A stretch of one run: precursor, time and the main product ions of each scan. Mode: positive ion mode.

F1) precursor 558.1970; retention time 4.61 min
1) mz:84.081 int:78
2) mz:144.102 int:13
3) mz:270.132 int:5
4) mz:271.060 int:44
5) mz:288.144 int:22
6) mz:487.152 int:6
7) mz:558.197 int:100

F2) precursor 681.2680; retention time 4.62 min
1) mz:148.112 int:11
2) mz:164.144 int:4
3) mz:191.117 int:17
4) mz:205.170 int:4
5) mz:207.149 int:100
6) mz:249.159 int:48
7) mz:271.060 int:63
8) mz:301.118 int:9
9) mz:319.129 int:16
10) mz:337.138 int:4
11) mz:411.211 int:9
12) mz:681.265 int:83

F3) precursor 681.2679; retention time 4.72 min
1) mz:140.071 int:6
2) mz:148.112 int:9
3) mz:191.118 int:8
4) mz:207.149 int:100
5) mz:249.160 int:20
6) mz:271.059 int:51
7) mz:287.054 int:6
8) mz:301.119 int:35
9) mz:319.129 int:74
10) mz:337.138 int:10
11) mz:519.174 int:6
12) mz:540.197 int:9
13) mz:670.572 int:5
14) mz:681.266 int:46

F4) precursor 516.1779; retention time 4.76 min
1) mz:175.087 int:4
2) mz:185.071 int:3
3) mz:247.133 int:4
4) mz:248.136 int:4
5) mz:322.152 int:12
6) mz:332.139 int:7
7) mz:336.133 int:5
8) mz:348.134 int:4
9) mz:350.149 int:42
10) mz:354.097 int:7
11) mz:369.108 int:4
12) mz:488.181 int:16
13) mz:498.163 int:10
14) mz:516.176 int:100

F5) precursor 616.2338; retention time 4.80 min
1) mz:84.081 int:5
2) mz:142.086 int:32
3) mz:191.118 int:52
4) mz:207.113 int:37
5) mz:271.058 int:17
6) mz:287.055 int:6
7) mz:295.060 int:57
8) mz:311.055 int:100
9) mz:410.120 int:6
10) mz:426.116 int:18
11) mz:501.163 int:10

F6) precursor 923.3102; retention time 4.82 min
1) mz:153.874 int:5
2) mz:191.119 int:5
3) mz:271.059 int:15
4) mz:285.075 int:8
5) mz:571.149 int:22
6) mz:701.208 int:42
7) mz:733.197 int:100
8) mz:748.046 int:6

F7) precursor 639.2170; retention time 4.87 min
1) mz:146.060 int:4
2) mz:189.102 int:32
3) mz:191.118 int:8
4) mz:287.055 int:33
5) mz:325.155 int:13
6) mz:351.134 int:67
7) mz:459.321 int:100
8) mz:477.166 int:68
9) mz:477.332 int:79

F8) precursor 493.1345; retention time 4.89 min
1) mz:191.118 int:1
2) mz:211.084 int:3
3) mz:212.092 int:16
4) mz:213.100 int:3
5) mz:244.063 int:2
6) mz:245.070 int:1
7) mz:260.059 int:4
8) mz:273.066 int:9
9) mz:304.031 int:25
10) mz:305.039 int:18
11) mz:331.044 int:1
12) mz:461.161 int:18
13) mz:493.133 int:100

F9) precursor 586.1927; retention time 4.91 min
1) mz:70.066 int:72
2) mz:128.070 int:10
3) mz:130.086 int:28
4) mz:191.118 int:9
5) mz:238.107 int:8
6) mz:256.117 int:18
7) mz:271.060 int:100
8) mz:298.129 int:11
9) mz:316.137 int:27
10) mz:328.127 int:13
11) mz:336.888 int:8
12) mz:359.147 int:17
13) mz:360.153 int:21
14) mz:586.191 int:96

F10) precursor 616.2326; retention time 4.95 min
1) mz:84.081 int:11
2) mz:191.118 int:11
3) mz:287.055 int:5
4) mz:295.059 int:5
5) mz:311.055 int:100
6) mz:426.116 int:6

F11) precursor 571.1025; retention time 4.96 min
1) mz:189.102 int:6
2) mz:207.113 int:11
3) mz:257.043 int:4
4) mz:285.039 int:25
5) mz:287.070 int:100
6) mz:553.174 int:5
7) mz:571.098 int:5

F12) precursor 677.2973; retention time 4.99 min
1) mz:191.118 int:100
2) mz:297.075 int:11
3) mz:487.186 int:20

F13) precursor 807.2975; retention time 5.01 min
1) mz:146.060 int:6
2) mz:147.044 int:57
3) mz:189.102 int:59
4) mz:335.138 int:5
5) mz:499.203 int:18
6) mz:645.243 int:100
7) mz:807.295 int:5

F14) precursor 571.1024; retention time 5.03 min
1) mz:189.102 int:5
2) mz:207.113 int:14
3) mz:285.039 int:22
4) mz:287.069 int:100

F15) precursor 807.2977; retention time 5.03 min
1) mz:146.060 int:6
2) mz:147.044 int:55
3) mz:189.102 int:61
4) mz:335.138 int:5
5) mz:499.193 int:28
6) mz:645.244 int:100
7) mz:807.297 int:6

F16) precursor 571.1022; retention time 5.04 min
1) mz:189.102 int:5
2) mz:207.113 int:11
3) mz:285.039 int:20
4) mz:287.070 int:100

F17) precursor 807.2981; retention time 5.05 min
1) mz:146.060 int:7
2) mz:147.044 int:75
3) mz:189.102 int:73
4) mz:335.138 int:7
5) mz:353.149 int:8
6) mz:499.187 int:62
7) mz:645.244 int:100

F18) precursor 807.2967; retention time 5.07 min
1) mz:146.060 int:7
2) mz:147.044 int:75
3) mz:189.102 int:73
4) mz:335.138 int:6
5) mz:353.150 int:10
6) mz:499.187 int:79
7) mz:645.244 int:100

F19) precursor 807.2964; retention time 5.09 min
1) mz:147.044 int:21
2) mz:189.102 int:17
3) mz:353.149 int:13
4) mz:499.186 int:100
5) mz:645.244 int:12

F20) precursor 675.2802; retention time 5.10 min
1) mz:191.118 int:100
2) mz:295.060 int:29
3) mz:485.170 int:17

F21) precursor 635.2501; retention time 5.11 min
1) mz:82.924 int:1
2) mz:98.921 int:1
3) mz:191.118 int:12
4) mz:203.118 int:9
5) mz:207.113 int:1
6) mz:254.106 int:1
7) mz:271.060 int:1
8) mz:417.143 int:4
9) mz:418.219 int:1
10) mz:423.115 int:1
11) mz:445.139 int:18
12) mz:488.181 int:4
13) mz:549.182 int:1
14) mz:635.249 int:100

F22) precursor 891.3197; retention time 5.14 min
1) mz:94.974 int:4
2) mz:191.118 int:6
3) mz:234.870 int:4
4) mz:285.075 int:11
5) mz:539.156 int:22
6) mz:566.759 int:5
7) mz:701.208 int:100

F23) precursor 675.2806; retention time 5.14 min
1) mz:191.118 int:46
2) mz:295.060 int:100
3) mz:485.170 int:18

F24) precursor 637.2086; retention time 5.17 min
1) mz:191.118 int:100
2) mz:271.060 int:67
3) mz:475.150 int:12

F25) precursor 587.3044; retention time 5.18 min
1) mz:127.039 int:1
2) mz:130.086 int:16
3) mz:131.090 int:4
4) mz:191.118 int:1
5) mz:215.101 int:1
6) mz:238.107 int:1
7) mz:271.059 int:5
8) mz:272.063 int:4
9) mz:298.129 int:2
10) mz:299.132 int:1
11) mz:316.139 int:6
12) mz:317.142 int:6
13) mz:587.302 int:100

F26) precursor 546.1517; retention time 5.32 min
1) mz:327.098 int:4
2) mz:332.139 int:7
3) mz:337.081 int:7
4) mz:484.151 int:100
5) mz:502.161 int:29

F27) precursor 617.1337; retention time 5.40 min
1) mz:191.118 int:6
2) mz:287.055 int:7
3) mz:311.052 int:3
4) mz:318.053 int:3
5) mz:321.675 int:2
6) mz:413.043 int:4
7) mz:454.231 int:5
8) mz:455.100 int:8
9) mz:455.236 int:18
10) mz:465.123 int:4
11) mz:470.066 int:10
12) mz:542.106 int:3
13) mz:560.113 int:7
14) mz:617.133 int:100

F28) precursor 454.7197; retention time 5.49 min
1) mz:144.102 int:9
2) mz:191.119 int:5
3) mz:207.033 int:5
4) mz:279.038 int:11
5) mz:335.028 int:59
6) mz:351.122 int:10
7) mz:379.196 int:5
8) mz:391.116 int:5
9) mz:425.201 int:7
10) mz:434.206 int:100
11) mz:434.708 int:16
12) mz:443.211 int:63
13) mz:443.715 int:14
14) mz:454.717 int:15

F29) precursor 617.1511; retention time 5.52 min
1) mz:170.057 int:36
2) mz:287.055 int:100
3) mz:437.085 int:16
4) mz:449.107 int:7
5) mz:455.097 int:47
6) mz:617.148 int:36

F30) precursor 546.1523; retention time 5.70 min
1) mz:332.139 int:9
2) mz:336.922 int:6
3) mz:336.960 int:5
4) mz:337.082 int:10
5) mz:355.093 int:4
6) mz:484.150 int:100
7) mz:502.161 int:31
8) mz:546.151 int:8

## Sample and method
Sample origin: Genista tinctoria
Instrument: Orbitrap Fusion
Setting: botanical garden, adult live plants
Title: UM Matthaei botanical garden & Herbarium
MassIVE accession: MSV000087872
